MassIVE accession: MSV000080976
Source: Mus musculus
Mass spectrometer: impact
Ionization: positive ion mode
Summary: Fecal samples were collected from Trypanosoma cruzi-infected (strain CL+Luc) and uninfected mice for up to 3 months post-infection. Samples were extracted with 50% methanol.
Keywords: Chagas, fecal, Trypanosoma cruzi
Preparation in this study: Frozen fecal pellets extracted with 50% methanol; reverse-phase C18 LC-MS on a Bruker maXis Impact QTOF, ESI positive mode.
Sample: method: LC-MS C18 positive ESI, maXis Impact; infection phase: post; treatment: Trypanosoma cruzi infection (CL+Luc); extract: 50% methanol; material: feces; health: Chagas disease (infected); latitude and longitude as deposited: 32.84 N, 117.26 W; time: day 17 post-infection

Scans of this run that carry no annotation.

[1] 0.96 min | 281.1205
103.059=11
110.076=4
120.085=100
121.088=9
146.065=5
151.126=6
235.183=13

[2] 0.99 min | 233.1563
69.076=5
74.066=63
75.069=6
84.050=9
84.085=15
86.101=100
87.105=13
103.061=6
113.078=5
120.083=6
129.108=5
130.088=5
132.106=35
142.125=5
169.137=4
187.149=19

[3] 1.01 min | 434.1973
72.087=5
127.090=16
169.101=36
170.104=5
183.116=7
201.073=31
202.076=4
235.061=6
240.173=8
257.200=8
272.145=10
289.173=10
306.134=7
323.160=16
374.171=7
392.182=19
416.180=8
434.191=100

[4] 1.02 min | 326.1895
84.086=7
86.103=5
110.075=100
111.078=6
116.075=6
120.084=14
130.089=4
132.086=10
136.080=5
167.096=14
171.080=6
178.093=6
195.089=12
196.065=10
225.130=5
264.123=7
292.118=4
310.131=5

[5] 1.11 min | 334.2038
74.064=7
84.051=7
84.086=5
86.102=45
101.076=13
110.075=6
115.056=4
120.073=6
129.105=6
130.092=10
136.061=5
142.125=11
143.122=15
148.066=8
157.137=15
162.059=5
187.147=100
215.141=6

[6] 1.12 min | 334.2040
74.065=13
84.050=5
86.101=46
101.074=7
110.076=10
115.055=8
142.090=9
142.128=15
143.123=10
148.063=6
157.065=10
157.138=25
166.090=10
187.149=100
212.097=8
215.144=6
233.154=8
316.190=6

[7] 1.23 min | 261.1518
84.049=100
84.086=13
86.102=70
102.059=20
130.089=6
132.105=39
136.082=5
143.122=9
197.130=16

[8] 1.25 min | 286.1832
70.070=11
86.101=6
110.076=9
118.069=25
130.070=11
132.086=17
141.107=5
143.076=7
144.084=26
145.088=6
146.064=100
147.069=12
157.081=8
159.095=20
170.065=11
188.073=86
189.075=12
215.144=28

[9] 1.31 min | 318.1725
70.071=28
72.086=12
84.049=11
86.102=100
116.074=10
124.044=11
130.055=11
141.072=12
143.122=58
148.064=20
152.037=9
170.047=11
173.131=15
183.118=8
185.171=14
197.133=11
215.146=17
217.120=33

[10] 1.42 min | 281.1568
72.086=64
73.089=7
84.085=5
91.058=13
110.076=13
119.054=18
120.084=5
123.049=20
123.082=15
130.092=13
136.080=100
137.050=8
137.081=8
147.049=14
147.117=8
162.062=6
165.058=41
182.086=19

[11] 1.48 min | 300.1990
70.071=23
84.086=17
86.102=10
107.063=11
108.071=24
110.027=8
110.076=7
129.108=8
147.115=6
152.062=30
183.153=22
185.085=38
186.093=100
187.096=17
204.036=9
219.049=17
221.062=77
223.058=12

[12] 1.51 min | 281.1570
70.069=6
72.086=7
84.084=10
91.059=19
110.076=6
116.076=30
119.054=23
120.085=5
123.085=4
130.091=6
134.063=7
136.079=100
165.062=6

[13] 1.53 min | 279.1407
70.070=7
91.059=18
116.075=29
119.053=18
123.083=4
136.080=100
137.082=7

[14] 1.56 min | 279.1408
84.086=5
91.059=18
116.074=27
119.053=20
136.080=100
137.083=8

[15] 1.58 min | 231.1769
69.076=13
70.071=13
86.102=100

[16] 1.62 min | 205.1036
91.058=5
115.057=17
117.063=15
118.069=100
119.073=6
130.068=16
132.085=32
142.068=22
143.077=45
144.085=41
146.064=97
147.067=8
155.064=6
159.096=16
170.064=20
188.074=13

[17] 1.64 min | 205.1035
91.059=6
115.058=19
117.064=13
118.069=92
119.073=6
130.069=18
132.085=28
142.070=23
143.077=45
144.085=46
146.064=100
147.067=8
155.064=6
159.096=16
170.064=17
188.074=15

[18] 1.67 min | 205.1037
91.059=8
115.059=16
117.063=13
118.069=94
119.072=6
130.069=18
132.085=31
142.069=25
143.077=49
144.084=46
146.064=100
147.066=7
155.064=5
159.095=18
170.064=20
188.074=17

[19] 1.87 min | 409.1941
136.079=6
144.085=5
146.064=26
159.096=8
188.074=100
189.077=11
205.100=23

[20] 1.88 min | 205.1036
91.059=8
115.058=20
117.063=15
118.069=100
119.072=6
130.069=20
132.085=34
142.069=25
143.077=50
144.084=45
146.064=92
147.067=6
155.064=5
159.095=16
170.063=19
188.074=15

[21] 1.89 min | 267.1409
74.064=17
84.086=7
97.974=6
110.074=5
120.085=100
121.084=9
146.064=9
158.100=5
159.098=8
166.091=20
188.074=6

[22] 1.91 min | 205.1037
91.059=9
115.058=22
117.062=16
118.069=100
119.073=6
130.069=21
132.085=35
142.069=24
143.077=52
144.085=47
146.064=96
147.068=6
155.064=5
159.096=18
170.064=20
188.074=16

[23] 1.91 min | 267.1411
74.067=23
110.074=8
120.085=100
131.051=5
146.064=7
166.088=20
188.074=8

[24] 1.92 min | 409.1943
136.079=4
146.064=25
159.094=8
170.063=7
188.074=100
189.077=11
205.100=28

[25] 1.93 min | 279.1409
70.071=8
91.059=19
116.075=28
119.053=18
120.085=6
136.080=100
137.083=8

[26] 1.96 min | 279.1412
70.070=7
91.059=17
116.075=24
119.053=18
120.085=5
136.080=100
137.083=6

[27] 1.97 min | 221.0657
107.066=17
108.073=45
110.076=8
120.083=10
159.086=5
169.066=10
170.074=5
185.087=57
186.094=100

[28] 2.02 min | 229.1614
69.077=9
70.071=23
72.086=30
86.101=63
116.075=100

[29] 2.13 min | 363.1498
72.085=6
86.040=12
86.102=11
150.058=7
158.092=5
178.135=5
232.114=9
260.104=23
278.116=39
279.117=8
304.096=100
305.099=8

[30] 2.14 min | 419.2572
101.076=5
102.059=7
110.075=6
129.105=7
143.122=8
173.057=4
173.132=100
174.138=6
189.092=4
195.083=4
201.128=24
202.129=5
215.142=4
219.136=11

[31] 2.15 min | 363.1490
86.040=14
86.101=14
110.075=9
132.086=5
132.105=5
136.081=6
148.061=6
150.057=7
176.074=11
185.169=4
187.148=5
205.099=6
232.109=9
260.104=33
261.104=6
278.116=51
304.096=100
305.100=10

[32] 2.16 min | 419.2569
72.086=12
74.064=5
101.076=9
102.059=6
110.075=6
128.111=18
129.106=14
143.122=7
173.058=6
173.132=100
174.136=19
201.092=6
201.127=50
215.144=10
217.123=5
219.136=11
229.099=5
417.241=6

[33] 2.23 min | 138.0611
78.039=33
79.047=18
80.056=5
96.049=28
108.048=9
111.035=5
116.973=3
124.042=9
138.059=100

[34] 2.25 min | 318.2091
72.087=16
74.065=7
84.088=7
86.101=11
101.075=14
110.078=9
116.075=12
120.085=7
128.114=14
130.090=6
132.106=11
155.121=7
161.096=9
170.064=6
173.132=100
174.134=7
201.130=7
254.998=7

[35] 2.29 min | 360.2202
70.071=16
72.086=21
84.049=23
84.085=20
86.101=100
87.103=10
120.084=7
129.106=14
130.090=10
133.063=11
140.075=15
143.121=11
147.116=14
148.065=47
185.169=73
213.166=15
245.120=21
261.149=33

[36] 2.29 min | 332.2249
72.087=46
84.049=13
86.101=100
110.075=9
130.052=12
130.069=10
130.091=8
132.085=17
142.071=12
142.090=8
144.085=25
159.096=73
170.064=19
185.168=40
187.111=17
199.184=19
215.144=9
219.140=8

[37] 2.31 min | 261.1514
84.049=100
84.087=9
86.101=84
110.075=16
115.059=10
120.085=8
130.054=22
132.085=55
132.105=29
142.054=18
143.074=9
144.085=60
159.094=65
169.087=12
170.064=18
198.117=32
244.122=15
245.093=10

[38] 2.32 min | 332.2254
69.076=6
72.085=16
84.086=9
86.101=100
120.069=9
130.068=9
130.090=8
136.080=6
147.115=9
159.094=16
169.099=6
185.168=38
186.169=6
187.112=10
199.184=8
215.141=6
219.136=6
233.157=7

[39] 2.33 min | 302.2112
72.085=20
74.067=12
81.073=10
84.048=9
84.086=14
86.101=100
100.080=39
101.078=10
102.096=48
123.120=16
129.108=12
132.107=20
145.101=24
185.168=17
187.112=17
203.141=14
217.138=15
245.132=23

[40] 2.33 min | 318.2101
72.087=20
74.065=10
86.102=21
87.061=5
110.077=16
116.074=22
128.109=11
129.107=20
130.091=8
132.107=13
143.084=6
155.123=8
159.097=6
161.096=14
173.133=100
184.101=6
201.125=6
211.092=7

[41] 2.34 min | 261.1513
84.049=83
86.101=100
102.059=9
110.076=16
117.061=8
130.053=25
130.068=23
132.085=43
132.106=15
142.055=26
144.085=42
149.016=8
159.096=58
160.100=10
169.089=11
170.064=27
198.115=23
244.120=15

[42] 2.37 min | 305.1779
74.065=10
84.050=9
84.085=19
86.102=19
100.080=100
101.077=13
110.075=22
125.063=13
128.076=8
132.106=22
137.111=26
145.101=30
146.085=33
156.074=8
217.138=10
221.169=14
245.129=14
264.209=19

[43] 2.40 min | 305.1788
74.065=9
84.086=13
85.033=9
86.102=10
100.080=100
110.076=13
120.085=7
125.063=8
132.105=17
137.112=19
145.101=24
146.085=27
169.136=11
217.136=8
221.167=13
245.130=19
259.167=7
266.187=7

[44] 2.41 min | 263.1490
84.049=8
86.101=43
120.085=8
130.070=35
132.085=63
137.063=96
142.067=32
143.074=10
144.084=85
145.089=15
157.080=8
159.095=100
160.100=21
170.064=77
171.068=9
188.074=20
203.085=12
250.145=9

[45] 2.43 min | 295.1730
84.086=19
86.102=100
98.028=5
110.074=8
119.053=7
120.085=15
121.082=6
123.048=14
129.108=16
130.091=17
136.081=50
137.063=12
147.049=8
147.117=17
165.059=18
166.061=6
182.085=12
236.131=9

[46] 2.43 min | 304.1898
70.071=10
72.087=9
74.065=11
84.087=11
85.033=18
86.101=22
100.081=100
101.078=14
110.076=19
125.065=29
132.106=24
145.100=45
146.086=29
150.063=10
203.144=15
217.137=17
227.095=11
245.132=43

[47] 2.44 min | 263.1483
70.070=10
84.087=8
86.101=40
104.058=7
110.076=11
115.057=9
117.063=10
120.085=13
130.068=10
132.084=37
137.064=100
142.068=27
144.084=41
159.096=47
170.063=66
171.067=11
188.074=8
250.149=7

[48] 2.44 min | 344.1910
70.071=30
84.087=13
86.101=34
116.075=32
119.054=16
129.106=14
130.090=13
136.078=72
147.116=10
196.064=21
229.159=16
231.101=100
232.109=10
239.143=19
244.170=10
285.100=10
302.128=12
309.147=18

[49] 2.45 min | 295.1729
69.075=13
72.086=13
84.086=17
86.101=100
110.076=16
119.054=8
120.085=20
123.050=10
129.107=17
130.091=22
132.084=8
136.080=39
137.062=14
147.117=16
165.058=21
182.086=15
233.096=11
246.184=8

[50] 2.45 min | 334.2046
74.065=12
84.050=8
86.100=8
102.062=6
110.076=9
112.080=9
130.091=100
131.093=7
132.106=14
136.080=10
157.102=24
175.112=34
187.147=14
203.106=6
215.142=9
232.109=7
233.153=17
272.166=8

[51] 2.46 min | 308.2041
72.085=3
84.086=7
86.102=6
110.075=5
120.087=4
130.090=4
137.112=76
138.114=5
156.081=4
205.171=4
220.186=8
221.169=31
222.173=5
262.194=12
264.212=54
265.214=8
266.190=23
308.200=100

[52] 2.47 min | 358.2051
70.071=25
84.051=7
84.085=6
86.102=24
110.077=5
120.087=4
130.092=8
141.111=4
147.117=4
148.063=11
152.074=5
183.151=7
197.128=5
226.119=7
227.105=6
245.117=100
246.121=9
247.122=5

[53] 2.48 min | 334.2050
70.071=6
74.065=17
84.049=7
86.101=17
110.073=6
112.080=18
130.090=100
131.093=6
132.105=16
136.080=14
157.100=17
175.111=33
185.097=8
187.148=10
203.105=9
232.112=6
233.152=20
272.167=5

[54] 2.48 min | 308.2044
84.086=6
86.101=11
110.077=8
130.091=10
137.111=100
138.112=10
150.061=5
156.082=5
205.174=6
220.184=12
221.168=51
222.175=5
246.202=6
262.194=13
264.210=72
265.212=11
266.189=37
290.186=5

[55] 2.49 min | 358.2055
70.070=32
72.085=5
84.050=7
84.086=5
86.102=22
110.075=4
116.074=6
129.104=4
130.091=6
136.079=5
140.073=8
147.117=8
148.065=8
155.087=5
183.152=6
227.108=8
245.117=100
246.119=10

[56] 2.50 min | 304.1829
72.086=16
84.085=29
85.034=68
86.101=56
97.070=22
100.081=39
110.075=36
113.075=20
115.079=26
125.064=100
137.112=61
143.075=33
144.106=23
150.063=17
221.170=26
227.093=34
264.212=41
304.178=40

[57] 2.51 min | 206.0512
84.087=14
86.101=4
93.075=7
103.059=31
104.055=6
105.053=4
118.069=7
120.085=56
130.071=5
130.090=7
132.048=80
133.051=6
146.062=6
160.045=15
162.057=5
178.053=100
179.057=5
206.049=4

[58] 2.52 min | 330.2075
70.070=17
84.051=8
84.087=15
86.101=82
102.059=10
110.075=27
116.075=24
129.105=19
130.090=16
132.106=9
136.080=9
147.118=10
156.080=12
199.182=11
217.121=100
219.140=11
282.187=11
328.189=9

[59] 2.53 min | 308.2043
84.086=6
86.101=5
110.076=4
137.111=100
138.114=11
150.120=4
205.172=8
220.183=11
221.168=42
222.172=6
222.199=6
246.200=4
262.194=17
264.210=68
265.213=11
266.189=36
290.191=5

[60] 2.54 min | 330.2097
70.071=29
84.086=5
86.101=38
110.075=15
116.075=14
129.107=9
130.090=6
147.115=9
156.083=5
199.185=6
217.121=100
218.124=9
282.185=6

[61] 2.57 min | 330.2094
70.071=23
86.102=27
110.076=10
116.076=7
130.089=4
183.155=5
199.110=5
201.126=7
217.122=100
218.127=6

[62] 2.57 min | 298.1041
70.071=8
86.100=5
110.075=6
120.086=5
136.066=100
137.066=6
164.097=12
229.157=10

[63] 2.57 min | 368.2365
95.064=6
102.060=6
110.076=100
111.079=8
120.087=7
136.080=17
138.068=6
156.081=5
159.116=8
162.058=8
164.122=35
178.139=5
192.115=6
209.143=62
210.146=5
223.160=10
237.139=10
251.154=6

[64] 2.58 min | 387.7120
70.071=23
84.086=17
86.102=26
110.075=20
129.106=20
130.090=30
141.070=13
143.049=15
147.117=43
157.102=18
185.060=14
201.126=31
202.086=15
226.160=17
239.106=21
244.168=100
245.171=13
331.198=27

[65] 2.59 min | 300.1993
70.071=29
84.085=14
86.101=14
98.066=4
110.076=28
116.076=6
118.070=5
129.106=15
130.093=9
136.066=100
141.106=19
147.117=9
156.083=6
169.100=9
187.112=6
229.158=66
230.164=4

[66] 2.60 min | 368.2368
72.086=8
86.101=11
110.076=100
120.084=13
129.107=9
130.090=9
136.080=10
147.116=8
159.116=7
162.059=12
164.122=34
169.139=5
178.135=18
192.118=6
209.142=52
210.142=5
223.158=16
237.137=9

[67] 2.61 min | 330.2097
70.071=39
86.101=19
110.076=5
116.075=5
171.117=5
183.153=6
199.112=5
217.122=100
218.125=7
229.159=13

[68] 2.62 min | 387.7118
70.070=16
84.086=17
86.101=27
87.060=17
110.076=27
129.106=24
130.091=18
132.107=13
147.116=32
157.102=13
159.080=21
173.095=19
201.127=26
226.159=17
239.108=16
244.169=100
245.171=12
331.202=25

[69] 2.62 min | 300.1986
70.071=47
72.086=9
84.050=12
84.085=20
86.101=35
110.076=30
116.073=13
120.086=9
129.106=16
130.091=15
136.068=35
141.106=30
147.119=12
169.101=8
173.131=11
175.124=11
229.157=100
230.161=9

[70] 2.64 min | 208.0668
116.054=14
134.064=17
144.049=25
148.042=4
162.059=100
163.061=6

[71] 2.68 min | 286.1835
70.071=100
84.085=21
86.101=29
110.075=22
116.075=22
127.091=93
130.087=11
136.083=11
144.106=11
147.117=25
155.086=37
159.095=12
162.056=16
173.095=24
181.052=30
214.101=12
225.080=22
229.158=49

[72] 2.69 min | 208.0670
116.054=15
134.064=18
144.049=28
148.043=8
162.059=100
163.062=7

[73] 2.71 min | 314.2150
70.071=46
72.086=10
84.087=4
86.102=20
110.075=7
129.107=8
130.091=4
138.094=4
147.118=6
162.059=10
169.140=19
173.135=6
197.130=8
215.142=100
216.145=14
229.158=9

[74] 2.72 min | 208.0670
116.054=15
134.064=17
144.048=29
148.043=8
162.059=100
163.062=6
